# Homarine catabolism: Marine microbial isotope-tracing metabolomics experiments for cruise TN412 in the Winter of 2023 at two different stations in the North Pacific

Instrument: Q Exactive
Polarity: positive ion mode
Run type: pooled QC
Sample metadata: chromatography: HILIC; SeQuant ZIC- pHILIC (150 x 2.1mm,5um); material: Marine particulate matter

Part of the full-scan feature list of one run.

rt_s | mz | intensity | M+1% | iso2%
403 | 128.082 | 2.9e4 | - | -
403 | 156.102 | 2.6e4 | - | -
404 | 112.051 | 3.6e4 | - | -
404 | 82.053 | 3.5e4 | - | -
404 | 89.060 | 3.2e4 | - | -
404 | 244.191 | 2.5e4 | - | -
405 | 137.046 | 9.8e4 | - | -
405 | 127.087 | 2.8e4 | - | -
405 | 384.403 | 2.7e4 | - | -
405 | 351.131 | 2.6e4 | - | -
405 | 112.175 | 2.6e4 | - | -
407 | 112.087 | 9.8e4 | - | -
407 | 142.086 | 8.7e4 | - | -
407 | 121.040 | 2.6e4 | - | -
408 | 120.081 | 2.3e5 | - | -
408 | 200.049 | 4.2e4 | - | -
408 | 173.081 | 3.4e4 | - | -
408 | 215.088 | 3.0e4 | - | -
408 | 107.086 | 2.9e4 | - | -
409 | 113.109 | 1.9e5 | - | -
409 | 385.147 | 3.0e4 | - | -
410 | 200.033 | 5.9e4 | - | -
410 | 112.051 | 4.5e4 | - | -
410 | 165.139 | 2.4e4 | - | -
410 | 178.986 | 2.4e4 | - | -
411 | 380.192 | 1.1e5 | - | -
411 | 154.086 | 4.2e4 | - | -
412 | 113.110 | 2.1e5 | - | -
412 | 96.081 | 8.4e4 | - | -
412 | 338.056 | 4.9e4 | - | -
413 | 80.050 | 8.1e4 | - | -
413 | 244.264 | 2.7e4 | - | -
413 | 89.080 | 2.4e4 | - | -
414 | 282.030 | 3.1e4 | - | -
414 | 332.162 | 2.7e4 | - | -
414 | 424.263 | 2.7e4 | - | -
414 | 146.926 | 2.7e4 | - | -
414 | 149.117 | 2.4e4 | - | -
415 | 186.113 | 8.6e4 | - | -
415 | 228.123 | 4.5e4 | - | -
415 | 97.076 | 3.8e4 | - | -
415 | 266.007 | 3.5e4 | - | -
415 | 260.161 | 3.4e4 | - | -
415 | 170.129 | 2.6e4 | - | -
415 | 198.113 | 2.5e4 | - | -
415 | 339.088 | 2.5e4 | - | -
415 | 176.092 | 2.3e4 | - | -
415 | 319.055 | 3.0e4 | - | -
415 | 149.060 | 2.6e4 | - | -
416 | 96.081 | 9.5e4 | - | -
416 | 192.123 | 9.4e4 | - | -
416 | 103.055 | 5.8e4 | - | -
416 | 365.207 | 3.9e4 | - | -
416 | 167.083 | 3.8e4 | - | -
416 | 128.071 | 2.7e4 | - | -
417 | 186.124 | 3.0e4 | - | -
417 | 205.155 | 2.9e4 | - | -
417 | 186.222 | 2.9e4 | - | -
417 | 190.050 | 2.6e4 | - | -
417 | 208.170 | 2.3e4 | - | -
419 | 82.066 | 4.5e4 | - | -
419 | 127.125 | 4.0e4 | - | -
419 | 203.092 | 3.5e4 | - | -
419 | 164.136 | 3.3e4 | - | -
420 | 167.090 | 5.7e4 | - | -
420 | 213.094 | 4.9e4 | - | -
420 | 330.264 | 3.1e4 | - | -
420 | 65.027 | 2.3e4 | - | -
421 | 225.207 | 1.6e5 | 17 | -
421 | 128.131 | 1.5e5 | - | -
421 | 355.368 | 3.4e4 | - | -
421 | 121.078 | 3.1e4 | - | -
421 | 89.060 | 2.8e4 | - | -
421 | 97.065 | 2.6e4 | - | -
421 | 256.059 | 2.4e4 | - | -
422 | 174.137 | 1.9e5 | - | -
422 | 95.019 | 2.7e4 | - | -
422 | 332.186 | 2.6e4 | - | -
422 | 148.039 | 2.6e4 | - | -
422 | 240.170 | 2.5e4 | - | -
423 | 112.051 | 4.7e4 | - | -
423 | 131.118 | 3.0e4 | - | -
423 | 213.124 | 2.8e4 | - | -
424 | 77.039 | 2.9e4 | - | -
424 | 188.092 | 2.8e4 | - | -
424 | 522.014 | 2.6e4 | - | -
424 | 272.033 | 2.4e4 | - | -
426 | 245.150 | 3.3e4 | - | -
426 | 96.045 | 2.9e4 | - | -
426 | 155.082 | 2.4e4 | - | -
427 | 69.045 | 3.3e4 | - | -
427 | 139.988 | 3.1e4 | - | -
428 | 67.042 | 3.7e4 | - | -
428 | 222.112 | 2.7e4 | - | -
428 | 89.080 | 2.7e4 | - | -
429 | 153.139 | 3.3e4 | - | -
429 | 122.097 | 2.7e4 | - | -
430 | 175.002 | 9.3e4 | - | -
430 | 138.043 | 8.4e4 | - | -
431 | 150.078 | 2.9e4 | - | -
